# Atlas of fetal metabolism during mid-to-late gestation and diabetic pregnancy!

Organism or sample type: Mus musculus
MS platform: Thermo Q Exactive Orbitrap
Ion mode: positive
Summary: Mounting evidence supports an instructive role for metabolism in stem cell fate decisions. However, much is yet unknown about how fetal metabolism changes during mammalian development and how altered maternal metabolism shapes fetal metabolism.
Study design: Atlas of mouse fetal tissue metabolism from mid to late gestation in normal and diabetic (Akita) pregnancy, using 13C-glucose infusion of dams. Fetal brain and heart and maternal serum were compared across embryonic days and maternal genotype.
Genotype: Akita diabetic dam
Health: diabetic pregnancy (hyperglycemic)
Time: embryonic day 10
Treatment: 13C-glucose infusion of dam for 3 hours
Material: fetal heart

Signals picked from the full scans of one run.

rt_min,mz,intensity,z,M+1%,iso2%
6.77,757.0170,5.9e4,-,-,-
6.77,150.1279,5.9e4,-,-,-
6.77,759.0138,5.4e4,-,-,-
6.77,129.0410,4.5e4,-,-,-
6.77,403.1322,3.4e4,-,-,-
6.77,212.1742,3.2e4,-,-,-
6.77,380.0965,3.1e4,-,-,-
6.77,126.8955,2.6e4,-,-,-
6.77,435.0790,2.5e4,-,-,-
6.77,163.0715,2.4e4,-,-,-
6.77,275.1350,2.0e4,-,-,-
6.77,349.0796,1.9e4,-,-,-
6.77,335.9850,1.8e4,-,-,-
6.77,169.0739,1.8e4,-,-,-
6.77,207.0975,1.7e4,-,-,-
6.77,390.1330,1.6e4,-,-,-
6.77,205.0819,1.4e4,-,-,-
6.82,220.1180,2.3e5,-,-,-
6.82,717.0612,2.0e5,-,-,-
6.82,228.1079,1.8e5,-,-,-
6.82,203.0916,1.6e5,-,-,-
6.82,165.0759,1.5e5,-,-,-
6.82,212.0868,1.5e5,-,-,-
6.82,212.0846,1.5e5,-,-,-
6.82,212.1265,1.2e5,-,-,-
6.82,304.0866,1.1e5,-,-,-
6.82,313.9832,1.1e5,-,-,-
6.82,212.1057,1.0e5,-,-,-
6.82,256.1655,9.7e4,-,-,-
6.82,211.0886,9.1e4,-,-,-
6.82,210.0974,8.8e4,-,-,-
6.82,719.0581,8.5e4,-,-,-
6.82,221.0423,8.5e4,-,-,-
6.82,212.0112,8.2e4,-,-,-
6.82,189.1066,7.5e4,-,-,-
6.82,167.0705,7.3e4,-,-,-
6.82,309.0419,7.2e4,-,-,-
6.82,147.0653,6.6e4,-,-,-
6.82,718.0219,6.0e4,-,-,-
6.82,356.0910,5.3e4,-,-,-
6.82,720.0194,4.9e4,-,-,-
6.82,286.1496,4.6e4,-,-,-
6.82,755.0192,4.4e4,-,-,-
6.82,318.9388,4.4e4,-,-,-
6.82,338.0501,4.1e4,-,-,-
6.82,139.0755,4.1e4,-,-,-
6.82,190.0824,3.9e4,-,-,-
6.82,707.0763,3.9e4,-,-,-
6.82,226.1088,3.9e4,-,-,-
6.82,163.0602,3.9e4,-,-,-
6.82,129.0549,3.8e4,-,-,-
6.82,212.1121,3.7e4,-,-,-
6.82,124.8976,3.6e4,-,-,-
6.82,212.0692,3.6e4,-,-,-
6.82,242.1233,3.5e4,-,-,-
6.82,248.1127,3.5e4,-,-,-
6.82,340.0473,3.4e4,-,-,-
6.82,196.0812,3.3e4,-,-,-
6.82,181.0900,3.3e4,-,-,-
6.82,761.0114,3.2e4,-,-,-
6.82,258.0448,3.2e4,-,-,-
6.82,322.1067,2.9e4,-,-,-
6.82,173.0811,2.8e4,-,-,-
6.82,168.0691,2.7e4,-,-,-
6.82,416.1562,2.7e4,-,-,-
6.82,292.0356,2.7e4,-,-,-
6.82,208.0783,2.5e4,-,-,-
6.82,119.0455,2.4e4,-,-,-
6.82,231.1168,2.4e4,-,-,-
6.82,714.0279,2.4e4,-,-,-
6.82,145.0497,2.3e4,-,-,-
6.82,201.0160,2.3e4,-,-,-
6.82,142.0864,2.2e4,-,-,-
6.82,209.9873,2.2e4,-,-,-
6.82,387.0192,2.1e4,-,-,-
6.82,376.3420,2.0e4,-,-,-
6.82,348.3108,2.0e4,-,-,-
6.82,176.1282,1.8e4,-,-,-
6.82,156.9842,1.8e4,-,-,-
6.82,236.1129,1.7e4,-,-,-
6.82,191.1107,1.7e4,-,-,-
6.82,246.0972,1.6e4,-,-,-
6.82,241.0472,1.5e4,-,-,-
6.82,337.9831,1.5e4,-,-,-
6.82,182.0332,1.4e4,-,-,-
6.82,187.1079,1.3e4,-,-,-
6.87,709.0731,1.5e5,-,-,-
6.87,233.0632,1.4e5,1,15,-
6.87,301.1428,1.1e5,-,-,-
6.87,332.0752,6.3e4,-,-,-
6.87,290.1538,6.2e4,-,-,-
6.87,574.0947,5.8e4,-,-,-
6.87,156.0517,4.9e4,-,-,-
6.87,716.0248,4.7e4,-,-,-
6.87,135.0667,4.0e4,-,-,-
6.87,181.0334,3.6e4,-,-,-
6.87,218.1023,3.5e4,-,-,-
6.87,223.0814,3.4e4,-,-,-
6.87,223.0921,3.4e4,-,-,-
6.87,288.1382,3.3e4,-,-,-
